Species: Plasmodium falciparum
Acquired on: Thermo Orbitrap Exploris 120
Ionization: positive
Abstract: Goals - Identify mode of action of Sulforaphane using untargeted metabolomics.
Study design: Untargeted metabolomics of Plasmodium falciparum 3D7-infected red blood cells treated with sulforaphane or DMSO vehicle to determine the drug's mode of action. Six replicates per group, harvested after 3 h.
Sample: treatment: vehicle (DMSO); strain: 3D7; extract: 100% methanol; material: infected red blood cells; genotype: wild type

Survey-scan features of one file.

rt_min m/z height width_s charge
2.00 171.113 1.6e6 6 -
2.00 389.812 3.4e5 46 -
2.03 227.169 2.9e5 5 -
2.03 168.069 2.4e5 9 -
2.07 349.265 3.2e5 31 -
2.08 348.773 3.8e5 24 -
2.10 340.277 2.2e5 19 -
2.13 340.249 3.9e5 5 -
2.13 453.316 2.9e5 17 -
2.14 90.091 1.5e6 12 -
2.14 118.086 7.9e5 11 -
2.14 227.169 2.7e5 16 -
2.19 144.982 1.6e6 16 -
2.19 112.087 6.1e5 76 -
2.19 340.247 4.8e5 28 -
2.23 313.176 2.5e5 31 -
2.25 462.349 2.9e5 68 -
2.25 878.809 2.7e5 11 -
2.25 844.735 2.4e5 10 -
2.26 75.613 1.1e6 27 -
2.26 900.801 6.7e5 13 1
2.26 903.820 4.4e5 13 -
2.26 848.770 4.4e5 13 1
2.26 899.789 4.2e5 17 -
2.26 679.549 3.9e5 14 -
2.26 873.774 3.2e5 13 -
2.26 925.805 2.9e5 13 -
2.28 850.786 5.6e5 15 1
2.28 90.507 5.0e5 4 -
2.29 771.517 1.1e6 9 1
2.29 769.502 4.2e5 9 1
2.29 820.598 2.2e5 5 -
2.31 599.504 2.2e6 10 -
2.31 597.488 7.2e5 12 -
2.31 84.950 6.8e5 5 -
2.31 799.550 5.2e5 8 -
2.31 679.473 3.7e5 25 -
2.31 896.771 3.6e5 13 -
2.31 795.518 3.4e5 8 1
2.31 806.591 2.7e5 7 -
2.31 679.481 2.7e5 11 -
2.31 823.549 2.6e5 7 -
2.32 625.519 2.2e6 10 1
2.32 780.575 1.7e6 9 1
2.32 88.065 1.6e6 10 -
2.32 778.560 1.5e6 9 1
2.32 752.543 1.1e6 9 1
2.32 573.488 7.9e5 11 1
2.32 88.176 7.1e5 9 -
2.32 651.535 5.9e5 9 1
2.32 802.559 5.4e5 9 1
2.32 877.563 3.9e5 7 -
2.32 804.575 3.7e5 8 1
2.32 629.552 3.0e5 7 1
2.32 926.815 2.4e5 12 -
2.32 590.523 2.2e5 7 -
2.34 773.533 1.9e6 10 1
2.34 85.174 1.8e6 10 -
2.34 627.536 1.4e6 11 1
2.34 777.566 1.1e6 11 -
2.34 797.533 1.0e6 10 1
2.34 738.528 9.9e5 9 1
2.34 85.285 8.0e5 10 -
2.34 903.579 6.1e5 10 -
2.34 623.504 5.8e5 8 1
2.34 90.507 5.8e5 5 -
2.34 87.952 4.8e5 9 -
2.34 591.535 4.7e5 10 1
2.34 745.502 4.1e5 8 1
2.34 549.488 4.0e5 9 1
2.34 928.592 3.3e5 9 -
2.34 828.576 3.2e5 10 -
2.34 87.393 3.0e5 8 -
2.34 90.619 2.7e5 6 -
2.34 85.061 2.6e5 7 -
2.34 885.550 2.4e5 6 -
2.35 747.517 1.7e6 10 1
2.35 87.841 1.1e6 11 -
2.35 600.507 9.8e5 9 -
2.35 87.617 9.3e5 11 -
2.35 834.529 6.8e5 11 -
2.35 653.552 5.4e5 9 1
2.35 800.546 4.4e5 12 1
2.35 88.288 4.4e5 8 -
2.35 563.504 4.0e5 9 -
2.35 84.726 2.5e5 7 -
2.37 784.513 1.7e6 13 1
2.37 904.591 1.7e6 10 1
2.37 878.575 1.1e6 11 -
2.37 90.283 9.7e5 11 -
2.37 930.607 7.6e5 15 1
2.37 876.560 6.9e5 9 -
2.37 852.560 5.9e5 11 1
2.37 835.532 5.8e5 10 -
2.37 90.395 4.1e5 8 -
2.37 598.491 3.9e5 8 -
2.37 87.728 3.7e5 8 -
2.37 589.519 3.5e5 10 -
2.37 887.564 2.7e5 5 -
2.37 1030.805 2.7e5 5 -
2.37 90.059 2.6e5 5 -
2.38 880.591 2.3e6 13 1
2.38 882.607 2.0e6 15 1
2.38 902.576 1.2e6 11 -
2.38 808.513 1.0e6 14 1
2.38 654.332 7.2e5 9 -
2.38 902.817 6.2e5 20 -
2.38 863.564 5.1e5 7 -
2.40 854.575 2.2e6 13 1
2.40 339.289 4.3e5 11 -
2.40 369.352 3.5e5 9 -
2.41 632.525 2.3e6 13 1
2.41 692.524 1.3e6 43 1
2.41 682.541 7.6e5 7 -
2.41 608.525 7.0e5 6 -
2.41 657.529 6.1e5 8 -
2.41 879.579 5.8e5 11 -
2.41 782.497 5.0e5 10 -
2.41 688.588 4.9e5 6 -
2.41 536.504 3.6e5 5 -
2.41 513.319 3.4e5 5 -
2.43 681.484 2.0e6 14 -
2.43 684.557 1.2e6 17 -
2.43 639.576 1.1e6 17 -
2.43 610.541 1.1e6 27 -
2.43 752.524 1.0e6 15 -
2.43 820.585 7.1e5 9 -
2.43 613.560 5.8e5 5 -
2.44 429.373 9.6e5 12 -
2.44 698.340 6.6e5 6 -
2.46 662.573 1.4e6 42 -
2.48 87.064 1.8e6 29 -
2.48 686.573 1.8e6 33 -
2.48 89.955 1.5e6 26 -
2.48 86.729 1.5e6 17 -
2.48 804.554 1.5e6 15 1
2.48 84.062 1.4e6 31 -
2.48 760.629 1.3e6 5 -
2.48 760.513 1.2e6 22 -
2.48 778.538 9.9e5 12 1
2.48 86.840 6.3e5 9 -
2.48 682.487 6.0e5 10 -
2.49 771.574 1.9e6 104 -
2.49 690.507 1.7e6 97 1
2.49 447.383 1.3e6 20 -
2.49 89.620 9.7e5 13 -
2.49 728.559 9.3e5 42 -
2.49 830.570 9.0e5 11 1
2.49 675.426 8.4e5 6 -
2.51 538.520 1.6e6 30 -
2.51 749.248 1.5e6 13 -
2.51 769.106 8.6e5 7 -
2.52 646.298 1.2e6 6 -
2.52 658.315 1.2e6 6 -
2.52 746.970 7.7e5 10 -
2.54 81.396 1.8e6 51 -
2.54 797.588 1.6e6 42 -
2.54 695.215 1.2e6 6 -
2.54 840.649 9.6e5 7 -
2.55 651.635 2.0e6 25 -
2.55 663.220 2.0e6 30 -
2.55 640.705 1.7e6 18 -
2.55 644.499 1.7e6 14 -
2.55 798.601 1.6e6 99 -
2.55 87.288 1.4e6 46 -
2.55 728.523 1.4e6 40 -
2.55 661.531 1.3e6 6 -
2.55 741.717 1.2e6 7 -
2.55 761.634 1.1e6 10 -
2.55 702.944 1.0e6 6 -
2.55 759.032 8.1e5 5 -
2.55 81.507 6.7e5 11 -
2.57 628.216 1.2e6 6 -
2.57 719.577 9.6e5 8 -
2.57 752.474 9.5e5 7 -
2.58 715.005 2.2e6 14 3
2.58 636.704 2.1e6 26 -
2.58 645.610 1.7e6 30 -
2.58 822.601 1.6e6 36 -
2.58 724.901 1.6e6 25 -
2.58 667.723 1.6e6 12 -
2.58 636.904 1.6e6 14 -
2.58 716.558 1.3e6 33 -
2.58 711.449 1.2e6 11 -
2.58 695.884 1.1e6 7 -
2.58 741.465 1.1e6 13 -
2.58 791.244 1.1e6 7 -
2.58 90.067 1.0e6 84 -
2.58 660.508 9.1e5 5 -
2.60 698.239 2.1e6 9 -
2.60 641.206 1.9e6 31 -
2.60 719.897 1.8e6 31 -
2.60 644.225 1.8e6 6 -
2.60 684.731 1.6e6 10 2
2.60 708.447 1.3e6 10 -
2.60 758.524 1.1e6 37 -
2.60 766.576 8.1e5 8 -
2.61 702.543 2.2e6 13 -
2.61 652.230 2.1e6 7 -
2.61 623.495 2.0e6 15 -
2.61 680.930 1.9e6 12 -
2.61 707.046 1.9e6 15 -
2.61 631.733 1.7e6 16 -
2.61 641.517 1.7e6 32 -
2.61 769.232 1.6e6 14 -
2.61 636.960 1.6e6 8 -
2.61 708.545 1.5e6 42 -
2.61 706.845 1.4e6 7 -
2.61 685.333 1.3e6 8 -
2.61 715.850 1.3e6 10 -
2.61 687.576 1.3e6 20 -
2.61 631.957 1.3e6 16 -
2.61 646.743 1.2e6 7 -
2.61 671.424 1.2e6 12 -
2.61 706.945 1.1e6 11 -
2.61 714.783 1.0e6 14 -
2.61 759.142 1.0e6 11 -
2.61 807.880 8.6e5 6 -
2.63 676.327 2.1e6 7 -
2.63 715.510 2.1e6 38 -
2.63 744.356 1.9e6 28 -
2.63 779.989 1.5e6 9 -
2.63 768.589 1.5e6 39 -
2.63 623.596 1.4e6 9 -
2.63 744.245 1.3e6 19 -
2.63 710.226 1.0e6 14 -
2.64 654.415 2.2e6 19 -
2.64 649.510 2.1e6 32 -
2.64 720.121 1.8e6 8 -
2.64 660.973 1.7e6 13 3
2.64 632.493 1.7e6 7 -
2.64 640.314 1.6e6 13 -
2.64 739.466 1.6e6 14 -
2.66 818.762 2.3e6 7 -
2.66 646.632 2.1e6 14 -
2.66 624.396 1.7e6 11 -
2.66 744.468 1.7e6 26 -
2.66 671.314 1.7e6 9 -
2.66 734.462 1.5e6 8 -
2.66 739.687 1.5e6 15 -
2.66 624.214 1.4e6 7 -
2.66 754.251 1.4e6 7 -
2.66 785.366 1.3e6 9 -
2.66 763.478 1.1e6 7 -
2.66 933.008 9.9e5 6 -
2.66 722.561 9.6e5 56 -
2.66 747.345 7.8e5 7 -
2.67 636.848 2.0e6 7 -
2.67 618.993 1.9e6 14 -
2.67 700.107 1.9e6 21 3
2.67 700.553 1.8e6 28 -
2.67 620.393 1.5e6 12 -
2.67 685.989 1.5e6 21 -
2.67 796.498 1.4e6 5 -
2.67 739.576 1.4e6 20 -
2.67 627.064 1.2e6 5 -
2.67 675.426 1.0e6 8 -
2.69 658.315 2.2e6 15 -
2.69 652.413 2.1e6 8 -
2.69 695.661 2.1e6 14 -
2.69 693.938 2.0e6 23 -
2.69 840.524 1.8e6 6 -
2.69 690.881 1.8e6 15 -
2.69 715.750 1.6e6 19 -
2.69 719.786 1.6e6 18 -
2.69 631.845 1.4e6 10 -
2.69 614.390 1.1e6 9 -
2.69 619.193 1.0e6 5 -
2.70 641.406 2.3e6 12 3
2.70 623.195 2.1e6 10 -
2.70 704.524 2.0e6 57 -
2.70 698.140 1.9e6 22 -
2.70 711.548 1.8e6 5 -
2.70 628.307 1.8e6 8 -
2.70 796.623 1.7e6 30 -
2.70 729.792 1.7e6 24 -
2.70 741.591 1.7e6 19 -
2.70 734.685 1.6e6 22 -
2.70 660.326 1.6e6 15 -
2.70 818.636 1.5e6 8 -
2.70 702.563 1.5e6 42 -
2.70 649.410 1.5e6 26 -
2.70 802.253 1.3e6 5 -
2.70 799.604 1.3e6 22 -
2.70 945.589 9.2e5 13 -
2.72 710.114 2.3e6 19 -
2.72 705.110 2.3e6 22 3
2.72 656.598 2.2e6 10 -
2.72 695.215 2.2e6 15 3
2.72 631.900 1.9e6 16 -
2.72 636.804 1.9e6 31 -
2.72 666.422 1.7e6 26 -
2.72 619.093 1.6e6 7 -
2.72 704.999 1.4e6 14 -
2.72 707.146 1.3e6 15 -
2.72 807.880 1.2e6 6 -
2.72 741.717 1.1e6 6 -
2.72 788.496 1.0e6 9 -
2.73 650.012 2.0e6 30 -
2.73 715.229 1.9e6 22 -
2.73 742.573 1.9e6 60 -
2.73 693.637 1.6e6 28 -
2.73 702.744 1.5e6 22 -
2.73 752.724 1.1e6 7 -
2.73 739.798 1.0e6 15 -
2.75 632.301 2.0e6 5 -
2.75 709.890 2.0e6 7 -
2.75 636.313 1.9e6 23 -
2.75 651.523 1.9e6 11 -
2.75 761.542 1.8e6 34 -
2.75 698.340 1.7e6 22 -
2.75 632.583 1.7e6 13 -
2.75 734.795 1.7e6 8 -
2.75 641.628 1.5e6 40 -
2.75 624.487 1.4e6 15 -
2.75 654.515 9.6e5 5 -
2.75 760.514 7.5e5 12 -
2.76 698.441 2.3e6 10 -
2.76 689.536 2.2e6 16 -
2.76 680.830 2.2e6 21 -
2.76 627.497 2.1e6 4 2
2.76 648.228 2.0e6 19 -
2.76 675.926 2.0e6 14 -
2.76 729.681 2.0e6 26 3
2.76 689.635 1.9e6 19 -
2.76 636.301 1.9e6 21 -
2.76 720.008 1.8e6 19 -
2.76 641.851 1.7e6 6 -
2.76 758.225 1.7e6 16 -
2.76 650.112 1.6e6 18 -
2.76 711.448 1.6e6 9 -
2.76 626.841 1.5e6 8 -
2.76 763.728 1.5e6 34 -
2.76 697.565 1.5e6 5 -
2.76 636.625 1.4e6 16 -
2.76 752.472 1.3e6 5 -
2.76 813.508 1.2e6 12 -
2.76 793.557 1.0e6 49 -
2.78 749.137 1.4e6 14 -
2.78 796.748 1.4e6 14 -
2.78 720.455 1.4e6 7 -
2.78 807.630 1.3e6 17 -
2.78 710.448 1.2e6 19 -
2.78 724.831 9.5e5 5 -
2.78 347.316 8.6e5 35 -
2.79 640.223 2.2e6 12 -
2.79 651.301 2.1e6 25 -
2.79 700.218 2.1e6 24 -
2.79 680.986 2.0e6 24 -
2.79 702.643 1.8e6 9 -
2.79 729.458 1.7e6 5 -
2.79 710.337 1.6e6 16 1
2.79 636.904 1.5e6 8 -
2.79 656.638 1.3e6 6 -
2.79 706.845 1.1e6 9 -
2.79 203.081 1.1e6 66 -
2.79 766.575 1.1e6 25 -
2.79 779.988 9.9e5 6 -
2.79 705.526 9.3e5 54 -
2.81 661.418 2.1e6 24 -
2.81 614.490 2.0e6 19 -
2.81 680.329 1.8e6 24 -
2.81 668.514 1.7e6 23 -
2.81 761.634 1.5e6 15 -
2.81 632.218 1.5e6 9 -
2.81 648.502 1.5e6 18 -
2.81 624.305 1.1e6 7 -
2.82 684.832 2.3e6 23 -
2.82 667.623 2.1e6 21 -
2.82 715.116 2.1e6 20 -
2.82 636.736 2.0e6 20 -
2.82 729.569 1.7e6 17 -
2.82 759.032 1.2e6 15 -
2.82 751.548 1.2e6 88 -
2.82 763.478 1.0e6 9 -
2.84 658.817 2.1e6 36 -
2.84 656.506 1.9e6 16 -
2.84 658.917 1.8e6 23 -
2.84 640.497 1.8e6 24 -
2.84 780.113 1.5e6 12 -
2.84 640.588 1.2e6 9 -
2.84 752.724 1.2e6 6 -
2.84 636.130 1.1e6 8 -
2.84 739.687 1.1e6 15 -
2.84 662.618 9.8e5 10 -
2.84 895.128 8.7e5 6 -
2.86 652.504 1.7e6 10 -
2.86 184.073 1.6e6 84 -
2.86 749.247 1.4e6 10 -
2.86 702.944 1.4e6 8 -
2.86 840.650 1.3e6 9 -
2.86 747.094 1.2e6 25 -
2.86 676.206 1.2e6 13 3
2.86 714.783 8.9e5 9 -
2.86 818.762 7.9e5 8 -
2.87 660.417 2.0e6 21 -
2.87 698.039 2.0e6 34 -
2.87 724.528 1.7e6 106 -
2.87 624.214 1.6e6 10 -
2.87 364.342 1.2e6 23 -
